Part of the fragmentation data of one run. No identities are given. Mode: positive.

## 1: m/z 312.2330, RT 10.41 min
MAIN PEAKS (over 15%): m/z 239.087 / 312.229 / 212.149 / 199.149 / 123.114 / 167.087 / 225.073 / 185.132 / 202.124 / 65.044 / 283.226 / 296.170 / 294.221 / 208.112

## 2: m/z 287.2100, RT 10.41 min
MAIN PEAKS (over 15%): m/z 173.072 / 134.021 / 259.180 / 189.087 / 272.086 / 256.109 / 173.057 / 255.098 / 259.167 / 130.055 / 232.178 / 231.167 / 133.069 / 167.046

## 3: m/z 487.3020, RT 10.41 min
MAIN PEAKS (over 15%): m/z 429.330 / 365.158 / 279.203 / 151.068 / 337.106 / 133.108 / 406.171 / 443.319 / 478.179 / 403.188 / 405.209 / 171.057 / 144.010 / 236.131

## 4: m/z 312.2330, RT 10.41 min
MAIN PEAKS (over 15%): m/z 295.231 / 296.158 / 109.110 / 240.101 / 201.111 / 211.059 / 113.113 / 225.070 / 296.238 / 81.074 / 155.004 / 156.985 / 238.170 / 83.064

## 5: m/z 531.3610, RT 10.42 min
MAIN PEAKS (over 15%): m/z 531.360
OTHER PEAKS (up to 15%): m/z 185.087 / 279.165 / 282.098 / 160.074 / 182.895 / 204.893 / 248.972 / 503.796 / 115.078 / 342.072 / 513.334 / 153.923 / 389.244

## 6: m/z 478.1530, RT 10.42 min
MAIN PEAKS (over 15%): m/z 447.160 / 416.135 / 448.161 / 318.169 / 416.156 / 447.182 / 156.056 / 417.149 / 415.132
OTHER PEAKS (up to 15%): m/z 385.126 / 386.131 / 286.068 / 414.114 / 302.110

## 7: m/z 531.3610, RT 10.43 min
MAIN PEAKS (over 15%): m/z 160.074 / 410.145 / 282.103 / 320.211 / 409.132 / 474.344 / 497.352 / 443.166 / 473.346 / 395.450 / 315.058 / 384.117 / 406.270 / 289.186

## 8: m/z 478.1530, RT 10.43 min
MAIN PEAKS (over 15%): m/z 447.159 / 416.141 / 318.161 / 417.142 / 437.226 / 367.131 / 448.174
OTHER PEAKS (up to 15%): m/z 130.075 / 414.134 / 317.157 / 448.152 / 415.148 / 389.152 / 130.069

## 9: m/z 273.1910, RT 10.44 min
MAIN PEAKS (over 15%): m/z 259.141 / 239.111 / 137.967 / 258.073 / 259.131 / 217.158 / 258.123 / 157.060 / 84.082 / 120.061 / 243.104 / 230.102 / 81.073 / 87.032

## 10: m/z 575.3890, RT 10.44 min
MAIN PEAKS (over 15%): m/z 337.203 / 343.201 / 517.356 / 332.174 / 423.155 / 558.537 / 257.068 / 493.933 / 453.292 / 534.139 / 121.070 / 428.151 / 454.929 / 496.019

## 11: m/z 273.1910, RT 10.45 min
MAIN PEAKS (over 15%): m/z 259.135 / 175.139 / 230.111 / 258.124 / 245.105 / 230.099 / 216.085 / 157.082 / 204.085 / 259.147 / 258.104 / 95.077 / 245.126
OTHER PEAKS (up to 15%): m/z 199.086

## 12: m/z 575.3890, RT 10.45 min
MAIN PEAKS (over 15%): m/z 297.238 / 503.314 / 302.141 / 297.254 / 406.244 / 514.193 / 311.124 / 390.191 / 517.204 / 342.141 / 293.092 / 301.083 / 428.000 / 433.653

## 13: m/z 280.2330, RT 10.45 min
MAIN PEAKS (over 15%): m/z 95.086 / 109.102 / 81.068 / 105.071 / 121.102 / 119.088 / 67.055 / 147.115 / 133.103 / 202.048 / 83.086 / 107.090 / 123.118 / 91.054

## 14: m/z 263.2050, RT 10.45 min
MAIN PEAKS (over 15%): m/z 95.086 / 207.105 / 81.071 / 119.084 / 79.058 / 67.053 / 245.229 / 105.071 / 91.055 / 163.150 / 67.058 / 99.087 / 109.099 / 205.098

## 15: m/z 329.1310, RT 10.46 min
MAIN PEAKS (over 15%): m/z 139.001 / 231.067 / 243.089 / 111.008 / 129.015 / 95.086 / 289.159 / 71.054 / 130.071 / 220.123 / 314.085 / 165.078 / 111.017 / 159.111

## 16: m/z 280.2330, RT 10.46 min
MAIN PEAKS (over 15%): m/z 95.087 / 81.071 / 109.102 / 91.054 / 202.052 / 133.103 / 83.087 / 67.055 / 97.102 / 161.132 / 107.084 / 119.084 / 121.102 / 147.118

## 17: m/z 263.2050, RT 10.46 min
MAIN PEAKS (over 15%): m/z 95.086 / 81.072 / 79.054 / 109.104 / 95.092 / 207.111 / 105.072 / 67.056 / 207.101 / 133.102 / 119.084 / 106.078 / 189.077 / 147.116

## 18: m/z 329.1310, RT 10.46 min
MAIN PEAKS (over 15%): m/z 139.004 / 139.012 / 214.091 / 289.226 / 231.201 / 300.124 / 129.026 / 178.032 / 111.002 / 140.003 / 227.123 / 241.195 / 297.167 / 323.016

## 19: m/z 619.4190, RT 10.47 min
MAIN PEAKS (over 15%): m/z 316.179 / 313.150 / 321.223 / 463.251 / 429.167 / 421.281 / 609.969 / 565.159 / 475.242 / 559.169 / 608.161 / 209.072 / 331.116 / 429.450

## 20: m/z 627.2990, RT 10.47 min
MAIN PEAKS (over 15%): m/z 351.214 / 298.080 / 351.229 / 85.042 / 542.764 / 352.218 / 596.303 / 349.113 / 509.398 / 130.070 / 177.109 / 239.157 / 243.131 / 257.106

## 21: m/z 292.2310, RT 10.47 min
MAIN PEAKS (over 15%): m/z 249.154 / 119.089 / 122.108 / 107.054 / 109.102 / 235.143 / 244.089 / 248.152 / 95.048 / 277.087 / 290.185 / 220.130 / 263.223 / 249.073

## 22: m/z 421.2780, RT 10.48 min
MAIN PEAKS (over 15%): m/z 374.301 / 375.310 / 281.181 / 250.179 / 282.189 / 381.210 / 380.255
OTHER PEAKS (up to 15%): m/z 381.265 / 219.963 / 89.061 / 341.019 / 347.296 / 87.046 / 145.103

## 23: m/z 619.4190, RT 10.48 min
MAIN PEAKS (over 15%): m/z 171.111 / 214.123 / 338.152 / 307.265 / 537.395 / 341.278 / 391.315 / 426.223 / 574.183 / 389.113 / 259.122 / 273.159 / 459.185 / 346.172

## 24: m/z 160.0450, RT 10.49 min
MAIN PEAKS (over 15%): m/z 117.058 / 129.057 / 117.066 / 128.055 / 145.053 / 90.046 / 102.044 / 90.053 / 129.066 / 89.041
OTHER PEAKS (up to 15%): m/z 102.051 / 89.046 / 118.061 / 144.055

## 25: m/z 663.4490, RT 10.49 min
MAIN PEAKS (over 15%): m/z 425.147 / 620.902 / 312.128 / 547.245 / 338.147 / 342.221 / 129.053 / 303.129 / 587.171 / 245.188 / 635.301 / 211.126 / 167.046 / 313.105

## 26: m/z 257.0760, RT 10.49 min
MAIN PEAKS (over 15%): m/z 211.049 / 91.056 / 159.115 / 128.048 / 214.081 / 170.923 / 195.064 / 251.080 / 255.095 / 211.204 / 229.077 / 99.030 / 178.070 / 156.052

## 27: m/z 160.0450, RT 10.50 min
MAIN PEAKS (over 15%): m/z 117.060 / 90.047 / 129.058 / 117.054 / 102.049 / 101.038 / 128.059 / 144.043
OTHER PEAKS (up to 15%): m/z 144.053 / 145.050 / 102.040 / 128.142 / 128.047 / 89.038

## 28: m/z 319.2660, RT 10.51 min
MAIN PEAKS (over 15%): m/z 257.103 / 258.114 / 256.098 / 95.085 / 272.093 / 107.087 / 93.071 / 155.084 / 279.102 / 109.099 / 81.069 / 135.123 / 258.094 / 191.080

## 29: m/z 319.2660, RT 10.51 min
MAIN PEAKS (over 15%): m/z 257.110 / 95.084 / 81.071 / 258.110 / 109.097 / 133.100 / 123.117 / 95.093
OTHER PEAKS (up to 15%): m/z 67.053 / 91.060 / 93.072 / 279.097 / 119.081 / 304.131

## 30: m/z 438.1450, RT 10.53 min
MAIN PEAKS (over 15%): m/z 160.076 / 89.061 / 120.045 / 376.143 / 145.057 / 234.087 / 203.111 / 265.182
OTHER PEAKS (up to 15%): m/z 247.079 / 376.129 / 317.219 / 342.692 / 408.147 / 247.092

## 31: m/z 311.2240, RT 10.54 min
MAIN PEAKS (over 15%): m/z 282.221 / 123.115 / 147.122 / 261.264 / 269.182 / 91.050 / 253.196 / 283.233 / 305.867 / 242.149 / 183.906 / 192.187 / 294.202 / 241.172

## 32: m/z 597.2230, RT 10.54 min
MAIN PEAKS (over 15%): m/z 371.145 / 135.083
OTHER PEAKS (up to 15%): m/z 370.129 / 133.089 / 426.121 / 580.282 / 370.140 / 372.161 / 397.242 / 135.077 / 245.106 / 504.220 / 567.274 / 248.220

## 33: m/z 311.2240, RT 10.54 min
MAIN PEAKS (over 15%): m/z 109.100 / 305.051 / 163.155 / 206.195 / 265.093 / 95.089 / 212.140 / 205.200 / 311.220 / 294.217 / 238.156 / 145.070 / 95.051 / 186.134

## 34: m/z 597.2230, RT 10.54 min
MAIN PEAKS (over 15%): m/z 371.142 / 371.158 / 135.081
OTHER PEAKS (up to 15%): m/z 370.133 / 540.221 / 452.434 / 551.273 / 351.242 / 387.132 / 538.217 / 509.342 / 369.115 / 510.318 / 131.070

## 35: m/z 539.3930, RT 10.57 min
MAIN PEAKS (over 15%): m/z 89.061 / 133.086 / 177.109 / 85.104
OTHER PEAKS (up to 15%): m/z 177.119 / 327.210 / 99.115 / 83.091 / 157.112 / 415.303 / 142.161 / 169.194 / 185.126 / 458.902

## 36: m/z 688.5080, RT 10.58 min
MAIN PEAKS (over 15%): m/z 133.088 / 177.113 / 671.497 / 257.250 / 688.502 / 89.062 / 213.223 / 672.508
OTHER PEAKS (up to 15%): m/z 265.173 / 169.195 / 117.090 / 175.100 / 221.137 / 131.067

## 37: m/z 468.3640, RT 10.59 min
MAIN PEAKS (over 15%): m/z 133.089 / 71.095 / 89.061 / 398.333 / 169.207 / 386.195 / 378.129 / 442.470 / 191.119 / 205.068 / 161.087 / 383.149 / 387.190 / 443.277

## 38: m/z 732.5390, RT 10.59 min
MAIN PEAKS (over 15%): m/z 133.086 / 732.538 / 715.525 / 177.111 / 301.277 / 257.249 / 89.063 / 716.524 / 133.094 / 161.115 / 265.169 / 89.056
OTHER PEAKS (up to 15%): m/z 213.223 / 258.256

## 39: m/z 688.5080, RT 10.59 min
MAIN PEAKS (over 15%): m/z 133.086 / 671.499 / 89.059 / 688.517 / 257.247 / 301.278 / 177.118 / 177.108 / 117.091 / 257.262 / 672.501
OTHER PEAKS (up to 15%): m/z 265.162 / 213.216 / 221.141

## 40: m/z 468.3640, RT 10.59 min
MAIN PEAKS (over 15%): m/z 133.085 / 89.061 / 409.332 / 89.057 / 265.220 / 239.157 / 381.258 / 327.222 / 260.940 / 375.003 / 213.088 / 221.139 / 412.662 / 436.025

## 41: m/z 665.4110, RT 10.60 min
MAIN PEAKS (over 15%): m/z 339.129 / 389.272 / 160.073 / 217.206 / 550.300 / 579.879 / 174.010 / 530.079 / 598.819 / 647.586 / 101.059 / 441.269 / 185.103 / 360.095

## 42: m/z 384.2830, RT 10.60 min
MAIN PEAKS (over 15%): m/z 227.129 / 121.064 / 165.097 / 165.088 / 121.071 / 133.087
OTHER PEAKS (up to 15%): m/z 166.098 / 122.067 / 121.078 / 209.119 / 89.060 / 147.083 / 297.070 / 273.124

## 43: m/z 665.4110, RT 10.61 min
MAIN PEAKS (over 15%): m/z 601.843 / 333.122 / 517.982 / 456.112 / 483.265 / 607.210 / 467.232 / 625.344 / 401.290 / 454.303 / 505.288 / 289.072 / 284.117 / 440.238

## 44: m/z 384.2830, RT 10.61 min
MAIN PEAKS (over 15%): m/z 121.064 / 165.091 / 121.075 / 227.123 / 227.134 / 133.085 / 147.095 / 166.098 / 93.079
OTHER PEAKS (up to 15%): m/z 165.104 / 133.093 / 139.078 / 227.149 / 122.074

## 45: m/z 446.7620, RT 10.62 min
MAIN PEAKS (over 15%): m/z 406.249 / 365.215 / 225.090 / 386.174 / 160.079 / 326.974 / 406.067 / 416.184 / 430.867 / 287.116 / 71.085 / 337.253 / 272.101 / 388.147

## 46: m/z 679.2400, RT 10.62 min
MAIN PEAKS (over 15%): m/z 617.219 / 555.178 / 587.207 / 586.203 / 618.221 / 556.180 / 588.205 / 343.107
OTHER PEAKS (up to 15%): m/z 556.209 / 408.145 / 421.836 / 313.103 / 265.114 / 172.047

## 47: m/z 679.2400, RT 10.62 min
MAIN PEAKS (over 15%): m/z 617.216 / 587.206 / 618.222 / 555.179 / 586.196 / 556.192
OTHER PEAKS (up to 15%): m/z 588.207 / 554.166 / 406.135 / 343.109 / 557.182 / 427.125 / 585.197 / 384.151

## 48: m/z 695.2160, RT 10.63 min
MAIN PEAKS (over 15%): m/z 603.180 / 602.174 / 633.206 / 633.185 / 634.185 / 359.085 / 425.127 / 604.186 / 664.268
OTHER PEAKS (up to 15%): m/z 633.257 / 572.168 / 654.289 / 472.095 / 571.160

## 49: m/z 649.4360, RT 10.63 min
MAIN PEAKS (over 15%): m/z 556.181 / 588.208 / 160.077 / 587.192 / 353.240 / 589.228 / 428.121 / 449.297 / 603.442 / 336.212 / 458.154 / 107.057 / 263.155 / 278.079

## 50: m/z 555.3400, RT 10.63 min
MAIN PEAKS (over 15%): m/z 278.196 / 441.153 / 515.136 / 515.336 / 133.090 / 221.135 / 345.867 / 411.037 / 524.305 / 536.990 / 201.982 / 386.229 / 117.091 / 164.982

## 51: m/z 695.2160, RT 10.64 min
MAIN PEAKS (over 15%): m/z 633.194 / 603.183 / 634.190 / 602.175 / 359.074 / 604.191 / 472.104
OTHER PEAKS (up to 15%): m/z 635.215 / 359.086 / 571.146 / 461.284 / 570.152 / 573.170 / 601.171

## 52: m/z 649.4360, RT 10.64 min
MAIN PEAKS (over 15%): m/z 649.439 / 458.195
OTHER PEAKS (up to 15%): m/z 585.250 / 565.273 / 435.193 / 409.238 / 588.253 / 515.456 / 332.112 / 475.201 / 349.949 / 448.291 / 553.368 / 627.656

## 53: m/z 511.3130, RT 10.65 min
MAIN PEAKS (over 15%): m/z 312.297 / 324.259 / 283.110 / 117.966 / 265.261 / 128.053 / 59.053 / 312.310 / 254.169 / 471.267 / 129.092 / 371.218 / 493.343 / 342.289

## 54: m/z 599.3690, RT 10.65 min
MAIN PEAKS (over 15%): m/z 133.094 / 484.221 / 415.264 / 521.201 / 555.104 / 207.100 / 388.860 / 461.262 / 195.123 / 552.155 / 133.083 / 490.729 / 568.282 / 170.085

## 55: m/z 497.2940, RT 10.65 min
MAIN PEAKS (over 15%): m/z 337.123 / 436.243 / 311.127 / 262.890 / 341.006 / 341.309 / 219.176 / 317.048 / 335.115 / 175.149 / 457.278 / 149.140 / 315.179 / 479.239

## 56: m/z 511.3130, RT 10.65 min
MAIN PEAKS (over 15%): m/z 133.085 / 283.177 / 189.121 / 195.127 / 235.128 / 385.165 / 465.171 / 470.272 / 177.104 / 305.119 / 439.972 / 233.077 / 458.186 / 95.085

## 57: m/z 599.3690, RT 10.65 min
MAIN PEAKS (over 15%): m/z 254.841 / 335.087 / 415.263 / 568.197 / 147.115 / 570.268 / 110.063 / 325.147 / 413.223 / 554.321 / 498.225 / 570.816 / 581.544 / 251.171

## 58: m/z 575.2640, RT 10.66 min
MAIN PEAKS (over 15%): m/z 431.148 / 484.069 / 238.225 / 234.051 / 533.344 / 489.213 / 89.059 / 500.539 / 117.089 / 191.135 / 457.262 / 508.997 / 489.161

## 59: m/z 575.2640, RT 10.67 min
MAIN PEAKS (over 15%): m/z 428.130 / 279.100 / 475.208

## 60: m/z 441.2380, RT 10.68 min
MAIN PEAKS (over 15%): m/z 273.079
OTHER PEAKS (up to 15%): m/z 137.055 / 124.051 / 137.065 / 274.086 / 123.039 / 123.046 / 182.060

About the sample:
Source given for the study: cover crops
Preparation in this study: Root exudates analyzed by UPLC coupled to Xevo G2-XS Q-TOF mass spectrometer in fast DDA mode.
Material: root exudate
Data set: CoverCrop RootExudates LCMS/MS DDA
Keywords: cover crops
Repository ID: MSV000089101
